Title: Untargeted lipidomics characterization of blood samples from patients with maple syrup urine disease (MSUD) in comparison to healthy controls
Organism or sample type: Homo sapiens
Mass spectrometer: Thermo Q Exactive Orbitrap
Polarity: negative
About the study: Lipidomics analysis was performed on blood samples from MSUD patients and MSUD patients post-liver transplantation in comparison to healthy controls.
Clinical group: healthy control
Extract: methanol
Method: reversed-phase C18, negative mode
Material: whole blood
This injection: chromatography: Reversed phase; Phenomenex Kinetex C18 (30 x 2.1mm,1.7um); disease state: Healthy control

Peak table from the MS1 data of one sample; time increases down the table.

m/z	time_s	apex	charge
320.9970	231	5.3e4	-
439.3795	231	5.1e4	-
397.2267	231	4.8e4	-
470.2615	231	4.7e4	-
287.1504	231	4.6e4	-
331.1403	231	4.2e4	-
226.1447	231	3.9e4	-
213.1128	231	3.8e4	-
1141.8997	231	3.7e4	-
187.1333	231	3.7e4	-
259.0822	231	3.6e4	-
443.3017	231	3.4e4	-
169.0497	231	3.4e4	-
587.3404	231	3.0e4	-
303.1089	231	3.0e4	-
141.0520	231	2.9e4	-
288.9953	231	2.6e4	-
944.8648	231	1.3e5	1
263.9500	231	1.1e5	-
1167.9196	231	1.1e5	1
1181.9359	231	9.9e4	1
243.1238	231	7.2e4	-
1195.9512	231	7.1e4	-
229.1080	231	6.8e4	-
991.7969	231	6.8e4	-
381.3741	231	6.6e4	-
411.3484	231	6.5e4	-
243.1601	231	6.1e4	-
453.3954	231	5.8e4	-
299.2592	231	4.6e4	-
265.9470	231	4.6e4	-
229.0716	231	4.5e4	-
331.1765	231	4.2e4	-
275.0547	231	4.1e4	-
289.1292	231	4.0e4	-
281.1871	231	3.8e4	-
199.0607	231	3.6e4	-
283.0289	231	3.5e4	-
239.1289	231	3.3e4	-
763.5912	231	3.0e4	-
259.1553	231	3.0e4	-
217.0713	231	2.9e4	-
225.1858	231	2.7e4	-
944.7546	232	1.6e5	1
467.2869	232	1.2e5	1
299.1493	232	1.1e5	-
970.8812	232	9.4e4	1
221.0815	232	7.9e4	-
879.7235	232	7.8e4	-
221.1213	232	7.1e4	-
273.1347	232	6.9e4	-
150.0008	232	6.3e4	-
183.1019	232	6.1e4	-
271.2280	232	5.7e4	-
301.1295	232	4.8e4	-
243.0875	232	4.7e4	-
431.2287	232	4.3e4	-
371.2444	232	4.1e4	-
219.0871	232	3.9e4	-
299.1868	232	3.8e4	-
431.1947	232	3.7e4	-
261.0982	232	3.6e4	-
231.1235	232	3.6e4	-
261.1344	232	3.4e4	-
255.0876	232	3.3e4	-
172.1051	232	3.2e4	-
970.7716	232	3.1e4	1
283.2806	232	2.6e4	-
131.0337	232	2.4e4	-
215.0921	232	2.1e5	-
187.0604	232	1.2e5	-
201.1126	232	9.6e4	-
315.1814	232	8.7e4	-
929.7801	232	8.3e4	1
145.0495	232	8.0e4	-
273.0981	232	7.9e4	-
213.0765	232	7.4e4	-
157.0496	232	7.4e4	-
257.1759	232	7.3e4	-
287.1140	232	6.0e4	-
343.2123	232	6.0e4	-
143.0338	232	6.0e4	-
341.2700	232	5.5e4	-
217.1077	232	5.5e4	-
145.0859	232	5.2e4	-
281.1246	232	5.2e4	-
153.0910	232	5.0e4	-
255.1240	232	4.6e4	-
315.1452	232	4.3e4	-
313.2387	232	4.3e4	-
261.0671	232	4.2e4	-
351.2211	232	4.0e4	-
403.1971	232	3.6e4	-
171.0264	232	3.5e4	-
247.1187	232	3.2e4	-
285.1709	232	3.0e4	-
202.9868	232	2.9e4	-
481.3023	232	2.9e4	-
343.1401	232	2.9e4	-
223.0821	232	2.9e4	-
283.1191	232	2.9e4	-
329.1970	232	2.8e4	-
128.0340	232	2.6e4	-
283.1554	232	2.5e4	-
129.0544	233	3.0e5	-
239.0775	233	2.5e5	-
287.9944	233	2.4e5	-
201.0762	233	1.8e5	-
213.1492	233	1.8e5	1
967.7971	233	1.5e5	1
187.0968	233	1.5e5	-
257.1031	233	1.3e5	-
242.1761	233	1.3e5	-
288.0308	233	1.2e5	-
903.7670	233	1.1e5	1
212.1288	233	1.0e5	-
255.1970	233	8.5e4	-
185.0811	233	7.2e4	-
227.1286	233	7.1e4	-
215.1284	233	6.0e4	-
173.1174	233	5.0e4	-
285.2073	233	4.9e4	-
329.1606	233	4.5e4	-
327.2545	233	4.5e4	-
171.0654	233	4.1e4	-
359.1717	233	4.1e4	-
285.1347	233	3.8e4	-
241.1445	233	3.7e4	-
375.1664	233	3.3e4	-
189.0761	233	3.2e4	-
1157.9343	233	2.9e4	-
175.0603	233	2.5e4	-
867.7225	233	2.5e5	1
143.0702	233	1.5e5	-
159.0653	233	1.2e5	-
173.0810	233	1.2e5	-
239.0960	233	8.4e4	-
241.1081	233	8.0e4	-
407.2658	233	6.5e4	-
211.1335	233	5.6e4	-
183.0655	233	4.9e4	-
345.1558	233	4.1e4	-
373.1870	233	3.7e4	-
200.0922	233	3.5e4	-
347.1352	233	3.3e4	-
215.1649	233	3.1e4	-
275.1141	233	3.1e4	-
131.0701	233	2.9e4	-
275.1502	233	2.9e4	-
299.1140	233	2.7e4	-
167.0704	233	2.6e4	-
173.0446	234	1.5e5	-
972.8967	234	9.3e4	1
229.1444	234	6.4e4	-
211.9288	234	5.5e4	-
245.1393	234	4.8e4	-
211.0972	234	4.2e4	-
197.0813	234	3.6e4	-
236.9768	234	3.4e4	-
255.2220	234	4.6e4	-
303.1449	234	2.8e4	-
179.0737	234	2.5e4	-
946.7714	235	2.1e5	1
1183.9515	235	1.0e5	1
1169.9347	235	1.0e5	1
1197.9667	235	8.7e4	1
946.8800	235	8.5e4	1
457.3177	235	5.6e4	-
931.7999	235	5.6e4	1
1209.9683	235	5.0e4	1
301.1660	235	4.6e4	-
299.0992	235	4.0e4	-
665.3561	235	3.7e4	-
613.3960	235	2.8e4	-
200.1730	235	2.6e4	-
674.1840	235	2.3e5	1
907.7536	235	1.1e5	1
353.2008	235	7.9e4	-
794.5491	235	5.9e4	1
881.7391	235	4.5e4	-
905.7795	235	3.4e4	-
137.0262	235	3.2e4	-
299.2230	235	3.0e4	-
379.2528	235	3.0e4	-
315.2542	235	3.0e4	-
203.0555	235	2.5e4	-
297.2798	236	3.9e4	-
934.7734	236	3.7e4	-
283.1376	236	3.6e4	-
317.1608	236	3.3e4	-
811.5336	236	3.2e4	-
389.1821	236	2.9e4	-
557.3339	236	2.9e4	-
248.0802	236	2.6e4	-
198.1128	236	2.1e4	-
945.8119	236	2.4e5	1
896.7571	236	2.3e5	-
897.7484	236	1.6e5	1
162.8415	236	1.4e5	-
164.8388	236	1.3e5	-
165.8364	236	1.0e5	-
163.8393	236	1.0e5	-
920.7999	236	8.7e4	-
337.1847	236	8.5e4	-
227.0923	236	7.7e4	-
737.5384	236	5.8e4	-
255.2190	236	5.4e4	-
447.1346	236	4.6e4	-
225.1131	236	4.6e4	-
1185.9614	236	4.4e4	1
459.2255	236	4.2e4	-
353.3430	236	4.2e4	-
401.3023	236	4.0e4	-
167.8334	236	3.5e4	-
317.1246	236	3.5e4	-
419.1516	236	3.3e4	-
681.5315	236	3.1e4	-
339.2208	236	2.2e4	-
171.1381	237	1.9e5	-
948.7875	237	1.9e5	1
323.1689	237	9.4e4	-
417.2115	237	6.9e4	-
1211.9826	237	6.2e4	1
792.5332	237	5.0e4	-
1199.9759	237	4.1e4	-
585.3650	237	4.0e4	-
268.1559	237	3.6e4	-
397.2448	237	3.4e4	-
367.2149	237	3.3e4	-
667.5160	237	3.0e4	-
203.9995	237	2.9e4	-
571.3496	237	2.8e4	-
418.9744	237	2.8e4	-
202.0289	237	2.6e4	-
165.0183	237	2.3e4	-
255.2469	237	4.7e4	-
291.2003	237	4.1e4	-
321.2108	237	4.0e4	-
313.1916	237	3.0e4	-
275.1140	237	2.4e4	-
300.1527	237	2.4e4	-
293.1796	238	2.4e5	-
365.2662	238	1.7e5	-
309.1745	238	1.5e5	-
207.0117	238	1.4e5	-
189.8607	238	1.1e5	-
397.3326	238	1.0e5	1
139.0058	238	9.7e4	-
216.8800	238	9.0e4	-
182.9293	238	8.6e4	-
369.3012	238	8.3e4	-
307.1945	238	7.9e4	-
191.8576	238	7.7e4	-
309.1535	238	7.0e4	-
277.1845	238	6.9e4	-
194.0486	238	6.2e4	-
218.8761	238	5.4e4	-
147.7894	238	4.6e4	-
874.6662	238	4.4e4	1
212.9788	238	4.1e4	-
162.0611	238	4.1e4	-
392.3085	238	4.0e4	-
155.0703	238	3.9e4	-
193.8534	238	3.9e4	-
498.1712	238	3.7e4	-
129.0181	238	3.6e4	-
136.0569	238	3.5e4	-
143.8673	238	3.5e4	-
184.9265	238	3.4e4	-
136.0755	238	3.2e4	-
219.9773	238	3.2e4	-
651.3763	238	3.0e4	-
199.0064	238	2.8e4	-
446.1707	238	2.7e4	-
315.1091	238	2.5e4	-
283.2284	238	2.4e4	-
270.1677	238	2.1e4	-
183.0117	238	1.1e5	-
285.2710	238	1.0e5	-
353.2171	238	5.7e4	-
821.5689	238	5.1e4	-
295.1373	238	4.7e4	-
355.2858	238	4.1e4	-
368.3617	238	3.9e4	-
236.0962	238	3.8e4	-
820.5605	238	3.8e4	-
283.2479	238	3.6e4	-
381.2316	238	2.4e4	-
385.1018	239	2.7e4	-
437.2910	239	2.6e4	-
294.1829	240	4.1e4	-
325.1684	240	3.8e4	-
877.6855	240	3.3e4	-
450.2969	240	3.3e4	-
614.3590	240	2.3e4	-
277.2175	240	2.2e4	-
245.0666	240	2.0e4	-
285.1710	240	1.9e4	-
236.0783	240	1.6e5	-
134.8934	240	1.6e5	-
497.1678	240	1.2e5	-
366.2697	240	3.5e4	-
637.3608	240	3.2e4	-
500.9780	240	2.6e4	-
555.2208	240	2.2e4	-
408.1911	240	2.2e4	-
653.5363	240	2.0e4	-
445.3699	241	5.1e4	-
595.5426	241	3.4e4	-
270.2520	241	3.4e4	-
650.1397	241	5.1e4	-
312.2990	241	3.0e4	-
299.0991	241	2.1e4	-
381.2465	241	1.9e4	-
495.4422	241	1.8e4	-
391.3159	241	1.1e5	-
403.3251	241	4.1e4	-
595.3759	241	2.4e4	-
338.2399	241	1.9e4	-
425.3641	242	1.0e5	1
699.4770	242	5.2e4	-
679.5502	242	3.2e4	-
822.5729	242	3.0e4	-
709.4298	242	2.1e4	-
303.1450	242	2.1e4	-
202.0289	242	1.6e4	-
314.1684	242	5.6e4	-
614.5636	242	3.6e4	-
649.0102	242	3.3e4	-
759.4999	242	3.1e4	-
651.1426	242	2.2e4	-
310.1778	243	2.5e4	-
619.4835	243	2.4e4	-
571.3492	243	2.3e4	-
519.3483	243	1.1e5	1
403.2643	243	9.3e4	1
136.8904	243	5.7e4	-
461.3335	243	4.4e4	-
295.2071	243	4.3e4	-
677.5518	243	3.8e4	-
953.8588	243	3.6e4	1
623.5739	243	3.1e4	-
283.2806	243	2.6e4	-
787.6741	243	2.5e4	-
297.1708	243	2.3e4	-
135.8935	243	2.2e4	-
370.3047	243	1.9e4	-
253.1447	243	1.8e4	-
255.2510	243	1.8e4	-
279.1638	243	4.7e4	-
539.3261	243	1.9e4	-
669.4595	243	1.9e4	-
185.1111	244	2.6e4	-
300.1528	244	1.7e4	-
717.6147	245	3.4e4	-
485.3487	245	2.3e4	-
709.5633	245	2.3e4	-
819.5514	245	3.7e4	-
691.5198	245	3.5e4	-
297.0472	245	2.7e4	-
651.5211	245	2.1e4	-
239.1586	245	1.8e4	-
549.4229	246	3.6e4	-
387.2030	246	1.9e4	-
473.2184	246	4.5e4	-
613.3961	246	1.9e4	-
561.4378	247	2.2e4	-
223.0820	247	1.9e4	-
271.1917	247	1.7e4	-
219.0871	247	2.3e4	-
339.2207	247	2.1e4	-
841.5794	247	1.7e4	-
367.2618	248	4.6e4	-
311.1839	248	2.9e4	-
649.0101	248	2.5e4	-
199.0607	248	2.2e4	-
299.1139	248	1.7e4	-
585.5289	248	1.2e5	-
475.3836	248	2.0e4	-
428.8739	248	1.9e4	-
343.1766	248	1.7e4	-
237.0816	248	1.7e4	-
271.1554	248	1.7e4	-
535.3591	249	2.4e4	-
652.1370	249	2.2e4	-
627.5207	249	1.9e4	-
277.2175	249	1.9e4	-
167.0704	249	1.8e4	-
599.3806	249	1.6e4	-
310.1778	249	2.0e4	-
366.1662	249	1.7e4	-
339.2211	250	2.2e4	-
515.3899	250	2.1e4	-
259.1553	250	2.0e4	-
303.1086	250	1.8e4	-
439.1253	250	1.7e4	-
229.0715	250	1.7e4	-
728.5603	250	1.6e4	-
200.1731	250	2.5e4	-
408.1909	250	1.9e4	-
